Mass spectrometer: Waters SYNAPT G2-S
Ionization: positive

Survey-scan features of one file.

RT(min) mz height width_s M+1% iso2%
18.78 844.676 6.4e2 49 - -
18.78 292.191 5.6e2 53 - -
18.78 564.606 5.5e2 61 - -
18.78 717.518 5.4e2 49 - -
18.78 673.338 4.3e2 24 - -
18.84 241.235 1.4e3 280 - -
18.84 782.145 1.1e3 136 - -
18.84 792.678 6.9e2 41 - -
18.84 181.134 6.3e2 49 - -
18.84 685.434 6.1e2 103 - -
18.84 709.442 5.5e2 83 - -
18.84 516.539 5.5e2 66 - -
18.84 451.359 5.1e2 70 - -
18.84 836.773 4.8e2 20 - -
18.84 165.139 4.7e2 25 - -
18.84 841.678 4.5e2 37 - -
18.84 409.273 4.3e2 41 - -
18.84 482.404 3.8e2 37 - -
18.92 307.044 2.2e3 29 - -
18.92 184.181 1.9e3 115 - -
18.92 543.130 1.5e3 144 - -
18.92 170.137 1.1e3 246 - -
18.92 696.433 7.4e2 185 - -
18.92 702.411 6.6e2 110 - -
18.92 552.504 5.5e2 73 - -
18.92 489.315 5.1e2 66 - -
18.92 315.179 5.0e2 20 - -
18.92 267.204 4.8e2 25 - -
18.92 551.335 4.8e2 29 - -
18.98 137.046 1.9e3 37 - -
18.98 608.386 1.3e3 251 - -
18.98 167.155 1.0e3 70 - -
18.98 701.409 9.0e2 32 - -
18.98 780.136 6.9e2 36 - -
18.98 193.171 6.2e2 93 - -
18.98 465.343 5.5e2 66 - -
18.98 207.150 5.0e2 58 - -
18.98 728.591 4.8e2 20 - -
18.98 274.169 4.5e2 46 - -
19.06 170.165 1.5e3 127 - -
19.06 505.101 9.2e2 17 - -
19.06 750.531 7.6e2 25 - -
19.06 212.165 6.6e2 161 - -
19.06 556.434 6.4e2 49 - -
19.06 324.986 5.7e2 34 - -
19.06 271.152 5.6e2 32 - -
19.06 185.165 5.2e2 98 - -
19.06 746.559 4.8e2 29 - -
19.12 781.147 1.8e3 90 47 -
19.12 312.361 1.3e3 100 - -
19.12 283.174 1.2e3 90 - -
19.12 564.356 1.1e3 136 - -
19.12 369.428 8.8e2 206 - -
19.12 459.278 7.9e2 264 - -
19.12 693.177 7.2e2 74 - -
19.12 652.413 7.0e2 152 - -
19.12 220.169 7.0e2 20 - -
19.12 325.328 6.5e2 25 - -
19.12 304.742 4.5e2 29 - -
19.20 706.130 1.7e3 168 - -
19.20 402.356 1.3e3 78 - -
19.20 376.356 8.2e2 169 - -
19.20 363.310 7.2e2 193 - -
19.20 665.455 6.7e2 73 - -
19.20 784.489 6.5e2 188 - -
19.20 279.207 6.3e2 98 - -
19.20 281.187 5.9e2 66 - -
19.20 612.500 4.6e2 24 - -
19.26 294.206 1.7e3 173 - -
19.26 689.188 9.3e2 29 - -
19.26 432.280 8.5e2 218 - -
19.26 210.182 7.0e2 29 - -
19.26 239.148 6.5e2 37 - -
19.26 226.145 6.5e2 24 - -
19.26 110.072 6.4e2 41 - -
19.26 400.983 5.3e2 32 - -
19.26 516.542 4.2e2 44 - -
19.32 614.172 1.1e3 54 - -
19.32 210.157 1.1e3 98 - -
19.32 841.657 9.3e2 83 - -
19.32 831.672 8.9e2 41 - -
19.32 343.073 8.6e2 83 - -
19.32 325.211 6.9e2 140 - -
19.32 335.166 6.0e2 37 - -
19.32 462.266 5.7e2 81 - -
19.32 796.733 5.7e2 86 - -
19.32 413.270 5.4e2 58 - -
19.32 839.632 5.1e2 29 - -
19.32 520.138 4.5e2 91 - -
19.32 308.233 4.0e2 36 - -
19.32 634.452 3.9e2 46 - -
19.40 780.150 1.9e3 95 - -
19.40 298.346 7.7e2 295 - -
19.40 815.636 6.8e2 91 - -
19.40 328.208 6.8e2 66 - -
19.40 822.740 5.4e2 54 - -
19.40 751.522 4.8e2 41 - -
19.46 139.123 1.4e3 120 - -
19.46 631.109 1.1e3 71 - -
19.46 701.419 1.0e3 29 - -
19.46 753.236 8.3e2 156 - -
19.46 193.145 8.1e2 164 - -
19.46 577.516 7.9e2 188 - -
19.46 603.534 7.1e2 34 - -
19.46 685.447 6.9e2 34 - -
19.46 312.367 6.2e2 29 - -
19.46 740.460 6.1e2 73 - -
19.46 813.632 6.0e2 78 - -
19.46 236.166 5.9e2 54 - -
19.46 165.138 5.0e2 37 - -
19.46 565.513 5.0e2 34 - -
19.46 293.190 4.3e2 37 - -
19.46 849.767 3.5e2 61 - -
19.54 341.352 1.0e3 180 - -
19.54 710.207 1.0e3 122 - -
19.54 701.400 9.4e2 36 - -
19.54 621.397 7.7e2 41 - -
19.54 441.320 7.4e2 242 - -
19.54 218.108 6.7e2 98 - -
19.54 371.327 6.7e2 205 - -
19.54 184.170 6.5e2 222 - -
19.54 318.279 6.4e2 268 - -
19.54 428.372 6.4e2 159 - -
19.54 284.296 5.4e2 58 - -
19.54 468.392 5.0e2 34 - -
19.54 570.595 4.9e2 46 - -
19.54 803.653 4.7e2 58 - -
19.60 837.249 7.7e2 58 - -
19.60 717.366 6.3e2 58 - -
19.60 810.749 6.0e2 81 - -
19.60 845.675 5.7e2 32 - -
19.68 707.128 2.0e3 102 - -
19.68 299.162 7.1e2 186 - -
19.68 188.128 6.0e2 66 - -
19.68 702.420 5.5e2 41 - -
19.68 198.186 4.8e2 53 - -
19.68 523.297 4.6e2 34 - -
19.68 789.610 4.6e2 41 - -
19.68 305.186 4.0e2 32 - -
19.68 828.511 4.0e2 25 - -
19.74 223.217 9.6e2 247 - -
19.74 246.784 7.2e2 214 - -
19.74 457.269 7.1e2 161 - -
19.74 556.440 6.5e2 107 - -
19.74 376.353 5.7e2 32 - -
19.74 611.355 4.3e2 49 - -
19.80 836.244 1.8e3 49 - -
19.80 454.604 7.4e2 206 - -
19.80 644.491 6.9e2 53 - -
19.80 166.134 6.0e2 136 - -
19.80 764.214 5.2e2 42 - -
19.80 480.279 4.4e2 34 - -
19.80 441.294 4.1e2 29 - -
19.88 487.507 1.8e3 132 - -
19.88 551.500 1.0e3 197 - -
19.88 631.118 8.8e2 58 - -
19.88 336.690 8.1e2 169 - -
19.88 607.383 7.6e2 37 - -
19.88 632.112 7.3e2 156 - -
19.88 452.606 7.1e2 156 - -
19.88 250.192 6.8e2 86 - -
19.88 792.664 6.5e2 190 - -
19.88 340.392 5.2e2 100 - -
19.88 783.143 5.2e2 98 - -
19.88 181.134 5.1e2 65 - -
19.88 110.072 4.9e2 20 - -
19.88 431.391 4.7e2 37 - -
19.88 436.633 4.5e2 95 - -
19.88 213.241 4.4e2 82 - -
19.94 283.177 7.9e2 98 - -
19.94 649.423 7.4e2 41 - -
19.94 483.183 6.8e2 37 - -
19.94 153.091 6.6e2 90 - -
19.94 351.097 5.9e2 49 - -
19.94 731.133 5.2e2 74 - -
19.94 509.457 5.0e2 91 - -
19.94 467.247 4.8e2 29 - -
19.94 479.274 4.8e2 32 - -
19.94 335.340 4.8e2 41 - -
19.94 382.253 4.5e2 46 - -
19.94 389.194 4.5e2 32 - -
20.02 237.232 1.2e3 317 - -
20.02 393.209 7.3e2 54 - -
20.02 827.641 5.5e2 65 - -
20.02 429.296 4.7e2 41 - -
20.02 832.676 4.4e2 29 - -
20.02 272.258 4.3e2 29 - -
20.02 838.238 4.1e2 36 - -
20.08 561.372 7.9e2 29 - -
20.08 633.112 6.6e2 124 - -
20.08 708.121 5.3e2 58 - -
20.16 600.467 7.2e2 161 - -
20.16 844.686 7.1e2 81 - -
20.16 271.152 6.5e2 98 - -
20.16 763.205 5.8e2 25 - -
20.16 703.499 5.5e2 95 - -
20.16 773.579 4.9e2 79 - -
20.16 437.232 4.7e2 54 - -
20.16 151.097 3.9e2 34 - -
20.22 732.537 7.2e2 37 - -
